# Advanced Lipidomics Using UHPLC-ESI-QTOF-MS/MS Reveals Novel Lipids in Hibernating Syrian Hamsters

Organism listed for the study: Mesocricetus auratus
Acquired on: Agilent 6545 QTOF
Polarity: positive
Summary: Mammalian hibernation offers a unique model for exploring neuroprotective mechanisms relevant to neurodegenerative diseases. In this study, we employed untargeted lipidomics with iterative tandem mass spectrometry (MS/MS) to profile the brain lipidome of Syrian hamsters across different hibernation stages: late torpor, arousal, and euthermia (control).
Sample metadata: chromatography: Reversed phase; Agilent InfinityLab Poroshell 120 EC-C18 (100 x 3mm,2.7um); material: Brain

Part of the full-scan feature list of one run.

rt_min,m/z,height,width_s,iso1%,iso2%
0.19,221.117,4.7e2,10,-,-
0.20,138.128,4.6e2,3,-,-
0.28,614.483,5.1e2,14,-,-
0.28,279.093,4.8e2,6,-,-
0.33,149.023,4.7e2,12,-,-
0.35,279.093,5.1e2,10,-,-
0.35,600.468,4.8e2,20,-,-
0.36,103.131,4.7e2,10,-,-
0.48,250.143,5.5e2,34,-,-
0.53,399.316,6.6e2,33,-,-
0.56,452.394,4.5e2,7,-,-
0.58,496.420,4.5e2,14,-,-
0.65,443.304,9.4e2,2,-,-
0.65,429.289,8.7e2,3,-,-
0.65,103.131,4.9e2,16,-,-
0.66,409.320,9.5e2,2,-,-
0.66,395.305,8.7e2,2,-,-
0.66,423.336,8.2e2,1,-,-
0.66,287.207,5.0e2,15,-,-
0.66,457.321,5.5e2,2,-,-
0.66,851.759,4.4e2,2,80,-
0.67,343.053,1.6e3,2,-,-
0.67,349.062,1.5e3,1,-,-
0.67,371.043,9.9e2,1,-,-
0.68,287.087,1.5e3,1,-,-
0.68,263.089,1.2e3,1,-,-
0.68,630.187,1.1e3,1,-,-
0.68,269.076,1.1e3,1,-,-
0.68,364.160,8.8e2,3,-,-
0.68,100.076,5.1e2,21,-,-
0.68,279.093,5.0e2,4,-,-
0.69,158.045,1.6e3,4,-,-
0.69,220.082,1.5e3,2,-,-
0.69,214.071,1.1e3,3,-,-
0.69,152.071,7.0e2,5,-,-
0.69,324.059,6.4e2,5,-,-
0.71,182.082,1.8e3,5,-,-
0.71,261.109,1.7e3,3,-,-
0.71,405.189,1.5e3,7,-,-
0.71,389.194,1.0e3,12,-,-
0.71,325.111,8.6e2,8,-,-
0.71,168.066,7.9e2,4,-,-
0.73,283.019,8.9e2,26,-,-
0.76,344.229,1.6e3,8,-,-
0.76,169.059,1.4e3,4,-,-
0.76,277.105,1.4e3,8,-,-
0.76,152.022,1.3e3,5,-,-
0.76,140.069,1.3e3,7,-,-
0.76,231.939,1.1e3,5,-,-
0.76,215.965,9.7e2,5,-,-
0.76,193.983,7.8e2,5,-,-
0.76,172.032,7.1e2,5,-,-
0.76,327.201,6.8e2,5,-,-
0.78,289.071,1.8e3,5,-,-
0.78,283.174,9.2e2,8,-,-
0.80,260.223,8.4e2,2,-,-
0.80,336.950,6.3e2,5,-,-
0.80,228.133,5.1e2,2,-,-
0.81,250.145,2.0e3,4,-,-
0.81,166.087,1.7e3,4,-,-
0.81,143.107,9.8e2,4,-,-
0.81,173.093,9.2e2,4,-,-
0.81,445.164,9.1e2,5,-,-
0.81,198.150,8.9e2,2,-,-
0.81,176.876,8.9e2,9,-,-
0.81,233.151,6.6e2,12,-,-
0.81,323.173,6.6e2,2,-,-
0.81,335.090,6.5e2,2,-,-
0.81,274.202,5.2e2,9,-,-
0.81,335.183,4.9e2,5,-,-
0.81,238.144,4.7e2,5,-,-
0.81,107.050,4.7e2,5,-,-
0.81,493.185,4.6e2,2,-,-
0.81,287.161,4.5e2,4,-,-
0.81,242.151,2.0e3,4,-,-
0.81,309.159,1.6e3,4,-,-
0.81,367.211,1.5e3,7,36,-
0.81,423.179,1.4e3,7,27,-
0.81,242.175,1.1e3,4,-,-
0.81,383.241,1.0e3,2,-,-
0.81,405.168,1.0e3,10,-,-
0.81,421.164,1.0e3,7,-,-
0.81,461.159,9.2e2,5,-,-
0.81,463.172,9.2e2,7,-,-
0.81,443.148,8.3e2,2,-,-
0.81,361.127,8.2e2,4,-,-
0.81,429.168,7.4e2,6,-,-
0.81,290.197,6.9e2,2,-,-
0.81,339.194,6.9e2,7,-,-
0.81,477.190,6.8e2,6,-,-
0.81,475.173,6.8e2,2,-,-
0.81,231.136,6.7e2,5,-,-
0.81,268.165,5.5e2,2,-,-
0.81,441.191,5.3e2,12,-,-
0.81,298.994,4.9e2,12,-,-
0.81,192.124,4.8e2,9,-,-
0.82,245.151,1.5e3,5,-,-
0.82,230.176,1.1e3,4,-,-
0.82,347.114,1.1e3,5,-,-
0.82,120.102,1.0e3,9,-,-
0.82,315.144,9.1e2,3,-,-
0.82,447.179,9.0e2,5,-,-
0.82,319.187,8.8e2,2,-,-
0.82,409.198,8.1e2,7,-,-
0.82,347.185,7.0e2,6,-,-
0.82,459.179,6.6e2,2,-,-
0.82,236.128,6.0e2,57,-,-
0.82,381.171,5.4e2,8,-,-
0.82,461.195,5.1e2,5,-,-
0.82,465.259,4.9e2,7,-,-
0.82,149.099,4.8e2,16,-,-
0.82,437.160,4.7e2,5,-,-
0.82,582.268,4.7e2,5,-,-
0.84,295.177,1.7e3,4,-,-
0.84,353.230,1.7e3,12,-,-
0.84,333.206,1.2e3,6,-,-
0.84,384.240,7.7e2,6,-,-
0.84,375.214,7.5e2,12,-,-
0.84,377.232,7.3e2,7,-,-
0.84,439.175,6.8e2,6,-,-
0.84,109.102,6.6e2,13,-,-
0.84,386.254,6.6e2,8,-,-
0.84,479.204,6.5e2,6,-,-
0.84,383.183,6.4e2,15,-,-
0.84,431.186,6.3e2,7,-,-
0.84,357.203,5.3e2,14,-,-
0.84,447.251,5.2e2,10,-,-
0.84,121.065,4.9e2,6,-,-
0.87,156.138,2.0e3,50,-,-
0.87,278.176,1.2e3,9,-,-
0.87,419.276,1.1e3,11,-,-
0.87,222.029,1.0e3,12,-,-
0.87,309.227,9.0e2,5,-,-
0.87,443.276,8.8e2,11,-,-
0.87,369.133,8.6e2,5,-,-
0.87,389.230,8.0e2,7,-,-
0.87,420.273,7.8e2,6,-,-
0.87,441.261,7.0e2,9,-,-
0.87,455.204,6.5e2,8,-,-
0.87,160.902,6.4e2,14,-,-
0.87,417.261,6.0e2,11,-,-
0.87,405.227,6.0e2,13,-,-
0.87,329.169,5.8e2,7,-,-
0.87,548.263,5.3e2,11,-,-
0.87,387.213,5.3e2,10,-,-
0.87,357.134,5.3e2,5,-,-
0.87,387.150,5.0e2,6,-,-
0.87,491.298,4.8e2,10,-,-
0.87,449.194,4.8e2,7,-,-
0.88,411.285,1.8e3,11,-,-
0.88,244.190,1.8e3,5,-,-
0.88,407.183,1.7e3,7,-,-
0.88,391.189,1.6e3,9,30,-
0.88,427.279,1.5e3,10,32,-
0.88,259.166,1.4e3,6,-,-
0.88,273.181,1.3e3,5,-,-
0.88,316.211,1.2e3,6,-,-
0.88,315.194,1.1e3,7,-,-
0.88,370.260,1.0e3,7,-,-
0.88,570.341,1.0e3,9,-,-
0.88,528.294,9.4e2,9,40,-
0.88,329.207,7.6e2,7,-,-
0.88,229.155,7.3e2,5,-,-
0.88,384.295,6.7e2,9,-,-
0.88,368.247,6.6e2,11,-,-
0.88,449.266,6.2e2,11,-,-
0.88,371.256,6.2e2,15,-,-
0.88,453.189,6.0e2,4,-,-
0.88,389.264,6.0e2,13,-,-
0.88,439.209,5.8e2,10,-,-
0.88,403.238,5.7e2,8,-,-
0.88,435.179,5.3e2,12,-,-
0.88,256.191,5.0e2,6,-,-
0.88,379.212,5.0e2,10,-,-
0.88,481.220,4.9e2,8,-,-
0.88,532.267,4.8e2,9,-,-
0.90,279.232,2.1e3,11,29,-
0.90,369.203,1.8e3,12,26,-
0.90,403.280,1.6e3,13,-,-
0.90,335.220,1.5e3,14,33,-
0.90,252.169,1.2e3,4,-,-
0.90,178.108,1.1e3,16,-,-
0.90,317.212,1.1e3,11,-,-
0.90,228.195,1.0e3,4,-,-
0.90,437.194,9.7e2,7,-,-
0.90,206.056,9.4e2,13,-,-
0.90,389.171,8.6e2,12,-,-
0.90,100.112,8.2e2,12,-,-
0.90,144.102,7.7e2,18,-,-
0.90,372.275,7.5e2,7,-,-
0.90,299.199,7.2e2,10,-,-
0.90,550.276,6.0e2,10,-,-
0.90,254.138,5.8e2,20,-,-
0.90,552.331,5.3e2,10,-,-
0.90,387.251,5.3e2,14,-,-
0.90,471.269,4.7e2,4,-,-
0.93,425.264,2.1e3,10,32,-
0.93,409.269,1.8e3,11,39,-
0.93,391.247,1.8e3,7,-,-
0.93,381.261,1.4e3,5,-,-
